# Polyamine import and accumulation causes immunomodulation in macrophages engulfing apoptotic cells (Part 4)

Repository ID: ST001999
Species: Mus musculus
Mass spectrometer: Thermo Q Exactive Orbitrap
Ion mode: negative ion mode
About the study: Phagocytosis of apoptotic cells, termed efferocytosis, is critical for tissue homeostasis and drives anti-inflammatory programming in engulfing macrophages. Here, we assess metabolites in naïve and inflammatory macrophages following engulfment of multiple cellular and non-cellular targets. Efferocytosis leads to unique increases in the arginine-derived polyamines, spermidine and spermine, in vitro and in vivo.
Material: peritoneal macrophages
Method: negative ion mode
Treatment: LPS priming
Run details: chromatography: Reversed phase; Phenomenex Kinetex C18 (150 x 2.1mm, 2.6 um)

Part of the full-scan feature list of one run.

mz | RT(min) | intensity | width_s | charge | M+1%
266.804 | 0.63 | 1.0e7 | 1 | - | -
152.882 | 0.63 | 9.6e6 | 1 | - | -
150.885 | 0.63 | 9.3e6 | 1 | - | -
210.842 | 0.63 | 7.6e6 | 1 | - | -
208.844 | 0.63 | 5.7e6 | 1 | - | -
212.839 | 0.63 | 3.5e6 | 1 | - | -
154.880 | 0.63 | 3.0e6 | 1 | - | -
234.868 | 0.63 | 9.1e5 | 1 | - | -
108.901 | 0.63 | 6.0e5 | 1 | - | -
236.865 | 0.63 | 5.1e5 | 1 | - | -
294.824 | 0.63 | 3.9e5 | 1 | - | -
110.898 | 0.63 | 3.5e5 | 1 | - | -
292.827 | 0.63 | 3.4e5 | 1 | - | -
306.076 | 0.63 | 1.6e5 | 2 | - | -
116.971 | 0.64 | 2.3e7 | 2 | 1 | 2
102.955 | 0.64 | 1.0e7 | 2 | - | -
104.952 | 0.64 | 3.7e6 | 2 | - | -
256.934 | 0.64 | 1.5e6 | 1 | - | -
242.918 | 0.64 | 9.2e5 | 1 | - | -
258.931 | 0.64 | 9.2e5 | 1 | - | -
244.915 | 0.64 | 7.0e5 | 1 | - | -
174.930 | 0.64 | 5.8e5 | 1 | - | -
103.951 | 0.64 | 5.6e5 | 1 | - | -
160.914 | 0.64 | 5.5e5 | 1 | - | -
176.927 | 0.64 | 3.6e5 | 2 | - | -
215.032 | 0.64 | 3.5e7 | 2 | 1 | 7
89.023 | 0.64 | 4.5e6 | 1 | 1 | 4
362.982 | 0.64 | 1.3e6 | 1 | - | -
348.966 | 0.64 | 1.1e6 | 1 | - | -
164.956 | 0.64 | 7.0e5 | 2 | - | -
124.006 | 0.64 | 5.9e5 | 2 | - | -
430.969 | 0.64 | 5.5e5 | 2 | - | -
364.978 | 0.64 | 4.6e5 | 1 | - | -
334.950 | 0.64 | 4.1e5 | 2 | - | -
282.958 | 0.64 | 3.5e5 | 2 | - | -
350.963 | 0.64 | 3.2e5 | 1 | - | -
526.988 | 0.64 | 2.9e5 | 1 | - | -
512.972 | 0.64 | 2.8e5 | 2 | - | -
319.094 | 0.64 | 2.5e5 | 1 | - | -
186.956 | 0.64 | 2.4e5 | 1 | - | -
432.966 | 0.64 | 1.8e5 | 1 | - | -
322.967 | 0.64 | 1.5e5 | 1 | - | -
141.016 | 0.65 | 4.6e7 | 2 | - | -
179.055 | 0.65 | 1.6e7 | 2 | 1 | 6
225.061 | 0.65 | 4.0e6 | 2 | 1 | 7
113.023 | 0.65 | 3.5e6 | 1 | 1 | 5
237.091 | 0.65 | 2.9e6 | 1 | - | -
101.023 | 0.65 | 2.8e6 | 2 | 1 | 3
119.034 | 0.65 | 2.7e6 | 2 | - | -
161.044 | 0.65 | 2.5e6 | 2 | 1 | 7
71.012 | 0.65 | 2.3e6 | 2 | 1 | 3
239.077 | 0.65 | 2.1e6 | 2 | 1 | 8
87.007 | 0.65 | 1.3e6 | 2 | - | -
213.016 | 0.65 | 1.3e6 | 2 | - | -
177.039 | 0.65 | 1.0e6 | 1 | - | -
359.119 | 0.65 | 8.8e5 | 2 | 1 | 15
131.034 | 0.65 | 7.6e5 | 2 | - | -
321.080 | 0.65 | 7.0e5 | 1 | 1 | 10
129.018 | 0.65 | 6.3e5 | 1 | - | -
277.033 | 0.65 | 4.6e5 | 1 | - | -
159.029 | 0.65 | 4.3e5 | 1 | - | -
149.044 | 0.65 | 4.2e5 | 1 | - | -
260.976 | 0.65 | 3.2e5 | 2 | - | -
175.024 | 0.65 | 2.7e5 | 1 | - | -
416.953 | 0.65 | 2.4e5 | 2 | - | -
403.083 | 0.65 | 2.3e5 | 1 | - | -
261.059 | 0.65 | 2.2e5 | 1 | - | -
246.960 | 0.65 | 2.1e5 | 2 | - | -
200.954 | 0.65 | 2.0e5 | 2 | - | -
364.961 | 0.65 | 1.8e5 | 3 | - | -
320.971 | 0.65 | 1.7e5 | 2 | - | -
125.023 | 0.65 | 1.6e5 | 1 | - | -
95.012 | 0.65 | 1.6e5 | 1 | - | -
73.028 | 0.65 | 1.5e5 | 9 | - | -
68.013 | 0.65 | 4.2e5 | 9 | - | -
307.064 | 0.65 | 2.8e5 | 2 | - | -
82.953 | 0.65 | 2.8e5 | 3 | - | -
137.034 | 0.66 | 2.0e5 | 2 | - | -
130.086 | 0.67 | 1.8e5 | 1 | - | -
116.070 | 0.67 | 1.5e5 | 1 | - | -
141.015 | 0.68 | 6.1e7 | 3 | 1 | 4
127.000 | 0.68 | 3.0e7 | 14 | 1 | 3
223.019 | 0.68 | 5.3e6 | 13 | 1 | 6
305.023 | 0.68 | 5.2e6 | 12 | 1 | 8
99.005 | 0.68 | 3.3e6 | 7 | 1 | 2
387.026 | 0.68 | 3.0e6 | 12 | 1 | 10
181.008 | 0.68 | 2.2e6 | 6 | 1 | 4
345.015 | 0.68 | 1.1e6 | 6 | 1 | 10
84.989 | 0.68 | 1.0e6 | 8 | - | -
248.996 | 0.68 | 8.5e5 | 6 | 1 | 5
75.007 | 0.68 | 7.4e5 | 4 | - | -
551.032 | 0.68 | 7.1e5 | 12 | 1 | 14
127.995 | 0.68 | 6.4e5 | 9 | - | -
427.018 | 0.68 | 5.7e5 | 4 | 1 | 8
396.971 | 0.68 | 2.9e5 | 8 | - | -
633.035 | 0.68 | 2.8e5 | 12 | 1 | 19
142.995 | 0.68 | 2.4e5 | 6 | - | -
328.984 | 0.68 | 2.3e5 | 6 | - | -
403.000 | 0.68 | 2.0e5 | 13 | - | -
464.959 | 0.68 | 2.0e5 | 6 | - | -
